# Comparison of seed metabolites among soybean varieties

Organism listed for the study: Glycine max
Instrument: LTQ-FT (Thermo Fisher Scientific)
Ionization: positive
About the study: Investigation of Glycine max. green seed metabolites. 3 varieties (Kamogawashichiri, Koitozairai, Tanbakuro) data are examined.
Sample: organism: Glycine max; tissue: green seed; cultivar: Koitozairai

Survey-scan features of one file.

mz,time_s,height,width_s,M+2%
907.505,1951,2.0e4,19,17
1039.572,1951,1.4e4,17,-
743.437,1951,8.4e3,19,-
1040.106,1951,6.5e3,11,-
1055.541,1956,1.2e4,10,24
1054.555,1956,1.1e4,13,-
1070.411,1961,1.6e4,22,-
1102.700,1961,1.3e4,67,-
1069.484,1963,3.9e4,22,19
1070.451,1963,1.6e4,22,11
1069.593,1965,3.8e4,20,-
1069.627,1965,3.6e4,20,17
923.500,1967,5.0e4,14,17
534.783,1967,1.0e4,17,-
1069.557,1969,3.3e5,20,21
534.762,1969,1.5e4,22,-
534.771,1969,8.2e3,20,-
1069.448,1971,2.7e4,22,-
1069.408,1971,2.7e4,22,-
1101.697,1973,1.9e4,46,-
380.032,1976,1.2e4,69,-
316.284,1976,6.7e3,11,-
378.035,1978,1.5e4,58,-
1085.554,1978,1.4e4,12,-
1031.544,1982,9.2e3,13,-
1055.544,1982,7.8e3,15,-
911.501,1985,2.4e4,13,-
1357.646,1988,8.4e3,11,27
679.325,1988,7.4e3,11,-
235.180,1993,1.6e4,71,-
810.415,1993,1.5e4,49,-
1139.653,1993,6.6e3,42,29
1155.560,2001,2.0e4,14,19
907.506,2001,7.4e3,16,-
810.917,2009,1.4e4,47,-
795.453,2009,8.3e3,11,-
1071.566,2012,6.7e3,14,-
1087.569,2015,9.8e3,11,-
677.374,2020,1.5e4,16,-
1039.498,2020,1.4e4,22,25
694.401,2020,8.5e3,16,-
1039.906,2020,8.0e3,22,-
659.364,2020,7.8e3,13,-
1040.048,2023,4.9e4,22,-
1039.476,2023,2.2e4,25,15
1039.404,2023,1.9e4,25,16
1039.442,2023,1.8e4,25,17
1039.944,2023,8.0e3,19,-
1039.546,2026,1.4e5,25,14
893.489,2026,2.8e4,19,15
1039.575,2026,2.1e4,25,-
743.437,2026,8.2e3,22,-
519.757,2026,7.9e3,22,-
761.447,2026,7.6e3,22,-
266.232,2028,7.5e3,16,-
235.181,2037,1.5e4,14,-
1087.570,2039,7.0e3,11,-
1115.564,2050,1.1e4,13,-
1139.654,2053,7.1e3,43,25
893.491,2058,3.5e4,13,9
893.992,2058,1.5e4,13,-
761.448,2058,8.3e3,16,-
910.518,2058,6.5e3,13,-
694.401,2064,1.2e4,13,-
677.374,2064,6.8e3,13,-
235.180,2069,1.6e4,39,-
925.482,2078,6.9e3,18,-
923.500,2080,5.2e5,16,17
923.530,2080,6.7e4,16,12
461.744,2080,2.7e4,16,-
461.737,2080,2.7e4,16,-
461.752,2080,2.4e4,12,-
924.467,2080,1.6e4,12,-
461.766,2080,1.0e4,12,-
307.835,2080,8.1e3,10,-
378.035,2082,1.7e4,338,-
1009.502,2087,8.7e3,12,-
1039.547,2092,8.0e3,14,-
476.277,2102,1.4e4,15,-
810.917,2109,1.3e4,566,-
235.180,2112,1.5e4,59,-
893.970,2122,9.3e3,14,-
893.490,2124,2.8e5,14,13
893.992,2124,7.6e4,14,-
894.473,2124,1.8e4,19,-
446.739,2124,1.5e4,14,-
446.732,2124,1.3e4,14,-
910.517,2124,1.1e4,19,-
380.032,2124,1.1e4,111,-
446.747,2124,8.1e3,14,-
1339.732,2124,7.2e3,9,-
476.277,2141,1.3e4,13,-
696.417,2153,1.4e4,13,-
679.391,2153,1.3e4,13,-
714.552,2158,3.4e4,220,-
609.281,2158,3.2e4,1113,-
235.180,2168,1.6e4,40,-
380.032,2176,9.5e3,30,-
614.330,2178,9.8e3,15,-
597.303,2181,1.5e4,15,-
